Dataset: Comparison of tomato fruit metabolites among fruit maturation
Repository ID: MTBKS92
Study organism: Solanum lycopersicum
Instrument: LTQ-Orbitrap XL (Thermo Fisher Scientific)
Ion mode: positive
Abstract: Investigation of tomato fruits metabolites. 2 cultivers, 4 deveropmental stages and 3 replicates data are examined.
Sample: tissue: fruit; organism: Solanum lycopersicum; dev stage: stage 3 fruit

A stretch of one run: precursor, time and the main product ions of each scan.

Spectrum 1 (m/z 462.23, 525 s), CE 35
265.01: 456
298.15: 36
299.11: 74
300.20: 37
425.89: 183
426.65: 999
444.66: 246

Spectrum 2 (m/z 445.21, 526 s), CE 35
265.09: 466
282.92: 296
316.44: 184
383.30: 170
384.83: 235
387.78: 294
389.43: 167
407.04: 195
425.90: 366
426.87: 999

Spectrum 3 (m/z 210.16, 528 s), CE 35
94.87: 177
111.92: 186
192.06: 761
210.05: 999

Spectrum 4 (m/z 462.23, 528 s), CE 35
265.02: 460
299.07: 37
425.05: 31
425.74: 71
426.67: 999
443.98: 104
444.72: 244

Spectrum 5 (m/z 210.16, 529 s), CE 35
94.89: 171
111.89: 154
192.02: 692
210.06: 999

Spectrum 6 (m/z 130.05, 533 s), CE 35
83.84: 292
101.85: 10
111.91: 12
129.81: 999

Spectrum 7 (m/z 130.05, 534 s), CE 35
83.79: 268
111.91: 11
129.84: 999

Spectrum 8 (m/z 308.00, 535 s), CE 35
178.92: 56
202.06: 95
208.91: 45
243.91: 510
244.93: 92
265.85: 357
279.97: 870
289.94: 93
299.04: 53
307.94: 999

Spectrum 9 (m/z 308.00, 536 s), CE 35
178.91: 42
201.84: 132
208.02: 59
243.93: 487
245.04: 60
265.90: 400
279.90: 928
289.97: 153
298.99: 42
307.94: 999

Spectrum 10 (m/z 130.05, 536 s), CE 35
83.82: 291
101.93: 9
111.91: 11
129.81: 999

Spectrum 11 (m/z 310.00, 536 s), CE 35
113.87: 62
147.90: 53
203.91: 109
244.00: 171
245.85: 373
246.96: 55
267.92: 401
281.88: 975
292.05: 91
309.88: 999

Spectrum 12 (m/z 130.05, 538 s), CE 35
83.86: 295
101.95: 12
111.80: 11
129.87: 999

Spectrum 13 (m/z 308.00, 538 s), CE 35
179.00: 43
201.88: 125
209.02: 50
243.92: 459
244.97: 115
265.79: 362
279.89: 783
289.93: 129
299.19: 34
307.95: 999

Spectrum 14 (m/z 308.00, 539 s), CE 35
178.85: 40
201.80: 96
208.11: 40
209.04: 60
243.92: 455
244.94: 94
265.81: 360
279.90: 880
290.05: 87
307.92: 999

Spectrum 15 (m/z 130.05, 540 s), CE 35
83.77: 280
101.93: 9
111.88: 11
129.83: 999

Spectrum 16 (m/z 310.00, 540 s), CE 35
114.02: 50
201.94: 42
203.90: 77
243.91: 186
245.96: 305
246.94: 48
267.84: 383
281.97: 953
292.14: 49
309.91: 999

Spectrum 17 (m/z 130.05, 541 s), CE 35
83.81: 292
101.94: 11
111.98: 10
129.83: 999

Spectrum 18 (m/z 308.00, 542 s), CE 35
178.98: 46
201.79: 126
208.03: 51
208.97: 46
243.89: 498
245.06: 105
265.82: 378
279.94: 951
290.01: 132
307.87: 999

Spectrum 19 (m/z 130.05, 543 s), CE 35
83.83: 266
101.94: 9
111.92: 11
129.83: 999

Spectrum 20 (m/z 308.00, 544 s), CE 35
178.90: 36
201.84: 120
207.83: 45
209.03: 39
243.90: 492
245.01: 73
265.89: 360
279.90: 802
289.98: 73
307.95: 999

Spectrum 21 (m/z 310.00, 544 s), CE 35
113.96: 42
201.76: 47
203.86: 125
243.98: 230
245.89: 388
247.04: 42
267.85: 414
281.95: 999
292.05: 72
309.88: 976

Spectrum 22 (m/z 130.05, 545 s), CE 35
83.82: 283
101.89: 9
111.92: 11
129.83: 999

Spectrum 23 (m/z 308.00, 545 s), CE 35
178.92: 49
201.89: 127
207.87: 49
208.95: 54
243.88: 482
245.06: 83
265.84: 350
279.94: 920
290.07: 90
307.89: 999

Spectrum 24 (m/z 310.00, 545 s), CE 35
113.96: 60
201.90: 44
203.89: 85
243.90: 196
245.90: 295
246.92: 40
267.86: 392
281.93: 999
292.02: 74
309.90: 936

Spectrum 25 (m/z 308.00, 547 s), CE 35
178.93: 46
201.84: 129
243.94: 490
244.91: 108
265.84: 348
279.88: 861
290.08: 85
290.99: 50
299.17: 44
307.97: 999

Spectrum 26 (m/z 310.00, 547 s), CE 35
113.94: 56
201.91: 50
203.87: 87
243.94: 255
244.72: 43
245.97: 361
267.78: 291
281.85: 970
292.04: 76
309.93: 999

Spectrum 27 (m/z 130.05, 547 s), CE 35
83.81: 281
101.92: 9
111.94: 9
129.83: 999

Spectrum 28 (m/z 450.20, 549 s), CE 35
162.88: 47
216.99: 33
235.08: 39
252.87: 146
270.16: 40
270.80: 368
324.85: 999

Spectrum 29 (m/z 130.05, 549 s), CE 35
83.78: 293
111.93: 10
129.82: 999

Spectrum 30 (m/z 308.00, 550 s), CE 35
179.02: 51
201.90: 114
208.10: 40
243.94: 426
244.93: 68
265.91: 409
279.95: 886
289.96: 101
291.09: 122
307.88: 999

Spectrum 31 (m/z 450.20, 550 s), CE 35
162.95: 52
217.05: 31
235.08: 44
252.83: 160
270.80: 431
324.88: 999

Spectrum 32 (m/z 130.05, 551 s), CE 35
83.82: 276
101.93: 9
111.89: 9
129.82: 999

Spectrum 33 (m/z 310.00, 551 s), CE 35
113.87: 52
201.93: 65
203.99: 70
244.00: 307
245.95: 289
246.98: 70
267.86: 414
281.91: 942
291.93: 108
309.85: 999

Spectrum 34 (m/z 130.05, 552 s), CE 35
83.79: 291
101.86: 11
111.99: 10
129.87: 999

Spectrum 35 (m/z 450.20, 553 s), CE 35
160.76: 30
162.88: 40
216.99: 32
235.02: 43
252.31: 35
253.06: 125
270.72: 407
288.06: 32
324.81: 999

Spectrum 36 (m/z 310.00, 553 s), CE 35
113.87: 70
201.96: 31
203.81: 56
209.04: 35
243.95: 284
245.88: 371
267.84: 383
281.98: 999
292.09: 74
310.01: 919

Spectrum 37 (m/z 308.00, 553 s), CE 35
178.98: 51
201.80: 160
207.92: 52
243.93: 572
245.04: 84
265.90: 482
279.94: 967
290.21: 259
291.12: 150
308.08: 999

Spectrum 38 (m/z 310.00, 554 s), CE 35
113.99: 44
203.90: 106
243.96: 266
245.12: 40
245.97: 353
247.00: 48
267.90: 442
282.01: 999
291.90: 94
309.94: 924

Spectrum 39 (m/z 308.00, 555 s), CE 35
201.80: 87
207.98: 42
208.99: 41
243.87: 392
244.97: 67
265.85: 297
279.92: 746
290.00: 181
291.10: 169
307.84: 999

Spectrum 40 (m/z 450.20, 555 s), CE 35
162.91: 33
235.01: 44
252.43: 59
253.04: 119
270.77: 403
288.05: 38
324.82: 999
432.30: 33

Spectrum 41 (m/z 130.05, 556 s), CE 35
83.79: 270
101.88: 12
112.03: 11
121.41: 12
129.86: 999

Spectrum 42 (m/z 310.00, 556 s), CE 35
113.99: 61
201.84: 44
203.91: 81
243.92: 229
246.01: 311
246.90: 47
267.88: 352
282.00: 999
291.97: 82
310.00: 970

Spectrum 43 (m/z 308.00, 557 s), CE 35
113.90: 41
178.83: 60
201.86: 106
243.93: 524
245.02: 86
265.82: 390
279.95: 921
290.11: 238
291.07: 216
308.00: 999

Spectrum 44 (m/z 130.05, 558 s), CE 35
83.91: 260
111.93: 12
129.81: 999

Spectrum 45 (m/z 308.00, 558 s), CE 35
178.93: 42
201.91: 153
243.90: 479
244.92: 80
265.85: 400
279.91: 963
289.50: 75
290.13: 158
291.08: 212
307.98: 999

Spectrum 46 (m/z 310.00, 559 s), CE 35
113.84: 54
202.00: 50
203.93: 79
243.95: 178
245.89: 406
247.00: 53
267.84: 384
281.90: 999
292.01: 103
309.85: 960

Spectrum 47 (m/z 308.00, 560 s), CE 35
179.01: 50
201.90: 167
209.01: 58
243.95: 520
244.95: 115
265.82: 388
280.00: 995
290.00: 260
291.13: 294
307.99: 999

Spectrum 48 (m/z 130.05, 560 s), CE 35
83.78: 286
101.90: 10
111.91: 11
129.81: 999

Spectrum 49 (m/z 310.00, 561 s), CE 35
113.90: 60
201.99: 40
203.79: 89
244.05: 177
245.23: 41
245.90: 297
267.88: 355
281.93: 908
291.89: 85
309.94: 999

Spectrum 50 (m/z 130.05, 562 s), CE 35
83.79: 267
101.87: 8
111.91: 12
129.83: 999

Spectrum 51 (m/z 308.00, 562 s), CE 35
201.82: 136
208.98: 47
243.90: 622
244.96: 115
265.82: 415
279.90: 973
290.03: 207
291.08: 208
299.12: 42
307.98: 999

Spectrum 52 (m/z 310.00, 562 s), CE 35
113.83: 51
201.87: 34
203.91: 97
243.95: 169
245.98: 380
247.05: 43
267.81: 418
281.89: 994
292.02: 81
309.86: 999

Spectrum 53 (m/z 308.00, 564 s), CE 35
179.01: 35
201.90: 116
209.05: 42
243.93: 455
245.05: 82
265.87: 333
279.90: 855
289.99: 169
291.08: 163
307.95: 999

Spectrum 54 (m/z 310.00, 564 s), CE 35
113.90: 64
203.92: 85
243.97: 151
245.13: 44
245.91: 234
246.93: 54
267.80: 401
281.91: 999
291.95: 71
309.88: 932

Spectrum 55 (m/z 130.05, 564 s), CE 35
83.90: 286
111.90: 12
129.84: 999

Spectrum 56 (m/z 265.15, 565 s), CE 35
88.93: 39
113.90: 53
114.93: 84
177.02: 500
206.01: 48
248.01: 999
265.05: 831

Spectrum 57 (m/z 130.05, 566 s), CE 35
83.76: 255
101.87: 9
109.97: 8
111.92: 10
129.85: 999

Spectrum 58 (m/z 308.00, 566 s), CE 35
178.88: 48
201.86: 125
208.98: 32
243.91: 471
245.00: 50
265.82: 393
279.96: 796
290.00: 157
291.02: 76
307.93: 999

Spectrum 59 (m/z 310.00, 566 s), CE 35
113.86: 50
201.83: 34
203.85: 68
243.97: 189
245.81: 352
247.05: 36
267.84: 371
281.86: 938
292.09: 60
309.86: 999

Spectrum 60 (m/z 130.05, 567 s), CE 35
83.80: 268
101.90: 9
111.89: 10
129.83: 999

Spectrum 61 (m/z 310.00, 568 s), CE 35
113.88: 49
201.93: 41
203.99: 90
243.96: 188
245.96: 320
246.93: 60
267.83: 327
281.89: 971
292.00: 114
309.90: 999

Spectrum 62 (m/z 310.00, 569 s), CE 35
113.96: 58
201.89: 33
203.79: 86
243.91: 206
245.95: 353
247.00: 57
267.83: 473
281.89: 962
291.98: 84
309.93: 999

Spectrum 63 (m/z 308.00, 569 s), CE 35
178.96: 40
201.93: 161
207.94: 41
243.95: 503
245.04: 56
265.83: 341
279.89: 861
290.03: 198
291.09: 61
307.89: 999

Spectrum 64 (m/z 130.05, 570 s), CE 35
83.87: 287
129.88: 999

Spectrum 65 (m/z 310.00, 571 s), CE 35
113.82: 33
201.88: 38
203.90: 107
243.96: 152
245.98: 290
247.06: 50
267.93: 356
281.87: 933
292.07: 75
309.89: 999

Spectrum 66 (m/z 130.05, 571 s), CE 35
83.79: 290
101.90: 9
111.90: 10
129.82: 999

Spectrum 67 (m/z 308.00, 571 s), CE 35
178.98: 48
201.90: 135
207.91: 53
243.90: 480
244.87: 79
265.84: 394
279.88: 874
290.01: 222
291.12: 65
307.92: 999

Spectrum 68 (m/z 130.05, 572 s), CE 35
83.78: 270
101.93: 10
111.89: 11
129.87: 999

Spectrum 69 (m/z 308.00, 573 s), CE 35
178.93: 34
201.86: 118
208.00: 39
243.89: 474
245.01: 83
265.86: 321
279.91: 784
289.96: 195
291.04: 73
307.88: 999

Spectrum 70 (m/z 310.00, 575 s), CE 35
113.90: 49
201.96: 38
203.98: 83
243.94: 151
245.89: 367
267.85: 395
281.91: 923
292.03: 62
309.91: 999

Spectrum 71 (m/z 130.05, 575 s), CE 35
83.80: 261
101.89: 11
111.96: 12
129.85: 999

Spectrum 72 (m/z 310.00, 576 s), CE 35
113.99: 48
203.91: 81
244.00: 193
245.81: 278
246.90: 44
267.88: 419
281.91: 926
292.11: 47
292.88: 41
309.91: 999

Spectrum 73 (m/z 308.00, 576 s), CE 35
179.01: 40
201.84: 127
208.91: 29
243.93: 461
245.00: 77
265.89: 333
279.88: 941
290.03: 208
290.89: 55
307.97: 999

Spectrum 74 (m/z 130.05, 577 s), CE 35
83.81: 297
101.99: 9
111.94: 10
129.87: 999

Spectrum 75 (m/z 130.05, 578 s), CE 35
83.79: 268
101.93: 9
111.93: 9
129.79: 999

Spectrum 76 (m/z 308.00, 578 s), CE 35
201.83: 143
208.04: 50
209.02: 67
243.91: 490
244.95: 102
265.83: 412
279.89: 999
290.01: 230
290.89: 51
307.95: 973

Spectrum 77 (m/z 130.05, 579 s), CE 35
83.82: 262
101.90: 8
111.88: 10
129.88: 999

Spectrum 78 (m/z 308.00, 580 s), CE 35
179.03: 41
201.91: 118
207.98: 42
243.89: 376
245.00: 77
265.81: 335
279.90: 731
290.08: 127
290.94: 41
307.89: 999

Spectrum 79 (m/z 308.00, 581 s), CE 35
178.91: 46
201.87: 155
207.87: 35
243.94: 446
244.91: 63
265.93: 392
279.91: 886
290.01: 175
291.02: 53
307.94: 999

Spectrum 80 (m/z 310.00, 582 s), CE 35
113.95: 49
201.86: 42
203.90: 95
208.04: 38
243.89: 194
245.98: 335
267.85: 419
281.95: 858
291.88: 102
309.94: 999

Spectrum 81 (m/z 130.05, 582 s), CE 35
83.76: 280
101.93: 10
111.87: 9
121.50: 12
129.82: 999

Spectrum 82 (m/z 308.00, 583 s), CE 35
179.13: 45
201.80: 109
207.95: 53
243.96: 549
245.01: 80
265.81: 385
279.94: 867
289.93: 114
290.93: 39
307.92: 999

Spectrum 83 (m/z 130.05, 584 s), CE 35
83.82: 265
111.92: 10
129.83: 999

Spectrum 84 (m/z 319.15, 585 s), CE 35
277.05: 999
284.00: 731
301.05: 210
302.00: 202
319.07: 185

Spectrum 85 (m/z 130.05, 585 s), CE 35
83.77: 272
101.95: 11
112.00: 11
129.86: 999

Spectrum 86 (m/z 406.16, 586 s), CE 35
208.95: 81
258.98: 999
277.00: 140
388.10: 188

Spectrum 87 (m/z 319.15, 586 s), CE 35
277.05: 999
283.99: 758
301.07: 223
301.96: 230
319.11: 181

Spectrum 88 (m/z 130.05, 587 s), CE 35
83.77: 270
101.89: 11
111.90: 9
129.83: 999

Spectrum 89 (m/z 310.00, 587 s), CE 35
113.95: 54
203.93: 49
244.01: 159
246.06: 311
247.01: 43
267.92: 345
281.89: 999
291.93: 87
304.10: 45
309.93: 991

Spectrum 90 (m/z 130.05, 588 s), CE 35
83.88: 285
101.95: 9
111.91: 11
129.83: 999

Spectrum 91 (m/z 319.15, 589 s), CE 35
277.06: 999
284.04: 738
301.04: 231
301.99: 235
319.07: 194

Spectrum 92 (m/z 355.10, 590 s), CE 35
162.90: 999

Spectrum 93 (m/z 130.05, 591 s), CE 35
83.82: 282
101.85: 10
111.96: 12
129.84: 999

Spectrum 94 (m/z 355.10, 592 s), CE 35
162.90: 999

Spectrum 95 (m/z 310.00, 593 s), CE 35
113.96: 55
202.00: 45
203.87: 82
244.01: 153
245.97: 303
247.00: 62
267.87: 363
281.99: 894
291.99: 99
309.91: 999

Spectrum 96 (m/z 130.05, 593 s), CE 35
83.80: 273
111.87: 11
129.85: 999

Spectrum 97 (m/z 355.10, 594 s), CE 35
162.91: 999

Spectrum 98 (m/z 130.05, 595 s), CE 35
83.80: 270
101.87: 9
111.99: 10
129.84: 999

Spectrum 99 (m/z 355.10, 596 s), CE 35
162.92: 999

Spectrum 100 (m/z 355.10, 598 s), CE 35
162.92: 999
